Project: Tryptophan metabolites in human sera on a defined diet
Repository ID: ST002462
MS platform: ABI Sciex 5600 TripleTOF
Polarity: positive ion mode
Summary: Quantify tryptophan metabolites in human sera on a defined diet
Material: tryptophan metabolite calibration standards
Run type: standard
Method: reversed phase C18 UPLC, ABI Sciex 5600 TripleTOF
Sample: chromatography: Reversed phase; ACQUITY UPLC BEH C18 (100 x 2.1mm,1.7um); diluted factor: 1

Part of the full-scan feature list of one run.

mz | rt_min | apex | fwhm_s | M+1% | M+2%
165.081 | 9.97 | 1.9e2 | 11 | - | -
234.120 | 9.97 | 1.9e2 | 18 | - | -
155.122 | 9.97 | 1.8e2 | 11 | - | -
217.885 | 9.97 | 1.8e2 | 28 | - | -
95.093 | 9.97 | 1.7e2 | 11 | - | -
261.161 | 9.97 | 1.7e2 | 16 | - | -
221.176 | 9.97 | 1.7e2 | 14 | - | -
218.895 | 9.97 | 1.7e2 | 18 | - | -
271.145 | 9.97 | 1.6e2 | 18 | - | -
171.167 | 9.97 | 1.6e2 | 16 | - | -
188.075 | 9.97 | 1.6e2 | 23 | - | -
113.119 | 9.97 | 1.6e2 | 11 | - | -
172.011 | 9.97 | 1.5e2 | 11 | - | -
197.143 | 9.97 | 1.5e2 | 25 | - | -
109.076 | 9.97 | 1.4e2 | 14 | - | -
120.091 | 9.97 | 1.4e2 | 16 | - | -
154.102 | 9.97 | 1.4e2 | 18 | - | -
151.937 | 9.97 | 1.4e2 | 16 | - | -
206.110 | 9.97 | 1.4e2 | 18 | - | -
203.075 | 9.97 | 1.4e2 | 23 | - | -
135.958 | 9.97 | 1.3e2 | 34 | - | -
129.082 | 9.97 | 1.3e2 | 28 | - | -
300.182 | 9.97 | 1.3e2 | 44 | - | -
240.118 | 9.97 | 1.3e2 | 32 | - | -
229.242 | 9.97 | 1.2e2 | 28 | - | -
212.905 | 9.97 | 1.2e2 | 28 | - | -
147.104 | 9.97 | 1.2e2 | 21 | - | -
123.110 | 9.97 | 1.1e2 | 30 | - | -
121.040 | 9.97 | 1.1e2 | 18 | - | -
163.128 | 9.97 | 1.0e2 | 37 | - | -
111.054 | 9.97 | 1.0e2 | 41 | - | -
156.907 | 9.97 | 1.0e2 | 14 | - | -
128.081 | 9.97 | 9.2e1 | 55 | - | -
186.005 | 9.97 | 8.9e1 | 18 | - | -
104.079 | 9.97 | 8.3e1 | 25 | - | -
116.082 | 9.97 | 7.0e1 | 44 | - | -
115.063 | 9.97 | 7.0e1 | 23 | - | -
87.932 | 9.97 | 6.9e1 | 18 | - | -
187.978 | 9.97 | 6.7e1 | 34 | - | -
82.020 | 9.97 | 6.7e1 | 46 | - | -
105.079 | 9.97 | 5.8e1 | 23 | - | -
167.090 | 10.01 | 8.8e1 | 34 | - | -
74.943 | 10.01 | 8.6e1 | 60 | - | -
77.947 | 10.01 | 4.3e1 | 18 | - | -
270.310 | 10.04 | 2.1e2 | 16 | - | -
341.136 | 10.04 | 1.8e2 | 21 | - | -
268.136 | 10.04 | 1.7e2 | 9 | - | -
257.169 | 10.04 | 1.5e2 | 30 | - | -
191.958 | 10.04 | 1.5e2 | 34 | - | -
262.889 | 10.04 | 1.5e2 | 18 | - | -
290.891 | 10.04 | 1.3e2 | 14 | - | -
295.186 | 10.04 | 1.1e2 | 18 | - | -
207.973 | 10.04 | 1.1e2 | 32 | - | -
156.059 | 10.04 | 1.0e2 | 16 | - | -
179.090 | 10.04 | 1.0e2 | 30 | - | -
323.185 | 10.04 | 1.0e2 | 21 | - | -
229.171 | 10.04 | 9.5e1 | 16 | - | -
302.175 | 10.04 | 9.4e1 | 25 | - | -
157.101 | 10.04 | 9.3e1 | 46 | - | -
96.052 | 10.04 | 8.6e1 | 34 | - | -
158.133 | 10.04 | 7.4e1 | 18 | - | -
263.156 | 10.04 | 7.4e1 | 32 | - | -
138.070 | 10.04 | 6.7e1 | 32 | - | -
97.109 | 10.04 | 5.9e1 | 16 | - | -
166.102 | 10.04 | 5.8e1 | 14 | - | -
118.950 | 10.08 | 6.9e1 | 14 | - | -
98.992 | 10.08 | 6.5e1 | 71 | - | -
201.030 | 10.08 | 6.4e1 | 14 | - | -
121.076 | 10.08 | 4.9e1 | 16 | - | -
125.105 | 10.16 | 1.1e2 | 30 | - | -
169.102 | 10.16 | 7.5e1 | 21 | - | -
98.069 | 10.16 | 6.2e1 | 18 | - | -
148.950 | 10.16 | 5.9e1 | 46 | - | -
235.197 | 10.20 | 2.0e2 | 46 | - | -
252.131 | 10.20 | 2.0e2 | 23 | - | -
215.995 | 10.20 | 1.7e2 | 28 | - | -
100.084 | 10.20 | 1.4e2 | 53 | - | -
383.341 | 10.20 | 1.3e2 | 11 | - | -
225.139 | 10.20 | 1.2e2 | 14 | - | -
223.090 | 10.20 | 7.1e1 | 9 | - | -
261.162 | 10.27 | 1.5e2 | 9 | - | -
191.127 | 10.27 | 7.3e1 | 46 | - | -
177.107 | 10.27 | 6.0e1 | 11 | - | -
70.070 | 10.27 | 4.8e1 | 32 | - | -
107.095 | 10.31 | 1.8e2 | 18 | - | -
393.348 | 10.31 | 9.2e1 | 16 | - | -
235.127 | 10.31 | 8.3e1 | 18 | - | -
197.102 | 10.31 | 7.8e1 | 18 | - | -
158.098 | 10.31 | 7.2e1 | 14 | - | -
146.947 | 10.31 | 5.8e1 | 28 | - | -
245.105 | 10.31 | 5.8e1 | 18 | - | -
185.943 | 10.31 | 4.2e1 | 16 | - | -
185.005 | 10.35 | 1.7e2 | 23 | - | -
125.072 | 10.35 | 8.9e1 | 16 | - | -
147.058 | 10.35 | 8.1e1 | 14 | - | -
225.935 | 10.35 | 7.5e1 | 32 | - | -
134.084 | 10.35 | 7.3e1 | 11 | - | -
214.921 | 10.35 | 6.1e1 | 28 | - | -
213.210 | 10.35 | 6.1e1 | 14 | - | -
253.172 | 10.39 | 7.7e1 | 51 | - | -
132.016 | 10.39 | 7.5e1 | 28 | - | -
199.192 | 10.39 | 6.7e1 | 16 | - | -
143.096 | 10.39 | 6.2e1 | 30 | - | -
193.180 | 10.39 | 4.0e1 | 18 | - | -
207.159 | 10.43 | 1.3e2 | 16 | - | -
155.097 | 10.43 | 1.1e2 | 32 | - | -
223.157 | 10.43 | 1.0e2 | 21 | - | -
295.190 | 10.43 | 6.4e1 | 14 | - | -
214.207 | 10.47 | 2.0e2 | 7 | - | -
171.098 | 10.47 | 1.2e2 | 46 | - | -
59.053 | 10.47 | 1.2e2 | 48 | - | -
197.176 | 10.47 | 1.1e2 | 23 | - | -
84.051 | 10.47 | 9.8e1 | 18 | - | -
327.118 | 10.47 | 6.0e1 | 14 | - | -
173.998 | 10.47 | 5.9e1 | 14 | - | -
88.082 | 10.47 | 4.7e1 | 28 | - | -
174.099 | 10.50 | 1.4e2 | 18 | - | -
219.129 | 10.50 | 1.3e2 | 18 | - | -
218.132 | 10.50 | 1.2e2 | 46 | - | -
111.053 | 10.50 | 1.1e2 | 23 | - | -
135.940 | 10.50 | 1.0e2 | 21 | - | -
135.094 | 10.50 | 8.0e1 | 39 | - | -
122.092 | 10.50 | 5.9e1 | 18 | - | -
143.048 | 10.50 | 5.9e1 | 41 | - | -
171.083 | 10.50 | 5.8e1 | 32 | - | -
160.114 | 10.50 | 5.0e1 | 23 | - | -
167.124 | 10.54 | 1.2e2 | 23 | - | -
201.031 | 10.54 | 1.0e2 | 25 | - | -
197.141 | 10.54 | 9.7e1 | 25 | - | -
218.954 | 10.54 | 9.4e1 | 53 | - | -
172.117 | 10.54 | 9.4e1 | 37 | - | -
118.952 | 10.54 | 6.8e1 | 34 | - | -
88.119 | 10.54 | 6.7e1 | 51 | - | -
113.071 | 10.54 | 6.2e1 | 41 | - | -
217.028 | 10.54 | 5.5e1 | 32 | - | -
109.076 | 10.54 | 5.1e1 | 18 | - | -
155.020 | 10.58 | 2.0e2 | 32 | - | -
165.080 | 10.58 | 1.9e2 | 23 | - | -
185.112 | 10.58 | 1.8e2 | 14 | - | -
184.906 | 10.58 | 1.8e2 | 21 | - | -
219.923 | 10.58 | 1.8e2 | 14 | - | -
151.090 | 10.58 | 1.7e2 | 16 | - | -
105.043 | 10.58 | 1.6e2 | 16 | - | -
140.002 | 10.58 | 1.6e2 | 30 | - | -
113.117 | 10.58 | 1.5e2 | 32 | - | -
131.964 | 10.58 | 1.5e2 | 14 | - | -
116.986 | 10.58 | 1.4e2 | 25 | - | -
172.010 | 10.58 | 1.4e2 | 44 | - | -
139.053 | 10.58 | 1.4e2 | 14 | - | -
120.092 | 10.58 | 1.3e2 | 9 | - | -
195.143 | 10.58 | 1.2e2 | 32 | - | -
123.109 | 10.58 | 1.1e2 | 32 | - | -
119.968 | 10.58 | 1.1e2 | 44 | - | -
143.950 | 10.58 | 1.0e2 | 28 | - | -
140.978 | 10.58 | 1.0e2 | 11 | - | -
183.123 | 10.58 | 9.7e1 | 51 | - | -
196.935 | 10.58 | 9.3e1 | 14 | - | -
241.913 | 10.58 | 7.5e1 | 18 | - | -
95.057 | 10.58 | 7.0e1 | 16 | - | -
192.967 | 10.58 | 6.7e1 | 14 | - | -
137.110 | 10.58 | 4.2e1 | 14 | - | -
133.943 | 10.62 | 1.6e2 | 14 | - | -
163.092 | 10.62 | 1.4e2 | 18 | - | -
275.195 | 10.62 | 8.9e1 | 18 | - | -
239.188 | 10.62 | 8.8e1 | 18 | - | -
101.068 | 10.62 | 7.4e1 | 60 | - | -
139.976 | 10.62 | 4.2e1 | 23 | - | -
141.004 | 10.66 | 2.3e2 | 23 | - | -
243.913 | 10.66 | 2.1e2 | 108 | - | -
171.016 | 10.66 | 1.9e2 | 23 | - | -
196.908 | 10.66 | 1.9e2 | 28 | - | -
199.117 | 10.66 | 1.9e2 | 23 | - | -
132.975 | 10.66 | 1.8e2 | 34 | - | -
129.984 | 10.66 | 1.6e2 | 30 | - | -
235.159 | 10.66 | 1.6e2 | 30 | - | -
169.110 | 10.66 | 1.6e2 | 25 | - | -
108.971 | 10.66 | 1.6e2 | 9 | - | -
154.984 | 10.66 | 1.6e2 | 21 | - | -
267.154 | 10.66 | 1.6e2 | 41 | - | -
132.078 | 10.66 | 1.6e2 | 9 | - | -
203.076 | 10.66 | 1.5e2 | 76 | - | -
371.362 | 10.66 | 1.4e2 | 25 | - | -
223.196 | 10.66 | 1.4e2 | 14 | - | -
234.010 | 10.66 | 1.4e2 | 30 | - | -
141.999 | 10.66 | 1.4e2 | 39 | - | -
239.264 | 10.66 | 1.3e2 | 14 | - | -
270.315 | 10.66 | 1.3e2 | 7 | - | -
247.918 | 10.66 | 1.3e2 | 16 | - | -
223.118 | 10.66 | 1.3e2 | 11 | - | -
130.098 | 10.66 | 1.3e2 | 21 | - | -
186.242 | 10.66 | 1.2e2 | 51 | - | -
177.074 | 10.66 | 1.1e2 | 30 | - | -
139.090 | 10.66 | 1.1e2 | 44 | - | -
118.948 | 10.66 | 1.1e2 | 34 | - | -
187.980 | 10.66 | 1.0e2 | 30 | - | -
155.989 | 10.66 | 1.0e2 | 25 | - | -
116.937 | 10.66 | 1.0e2 | 21 | - | -
237.177 | 10.66 | 9.6e1 | 39 | - | -
223.935 | 10.66 | 9.3e1 | 16 | - | -
104.964 | 10.66 | 9.2e1 | 83 | - | -
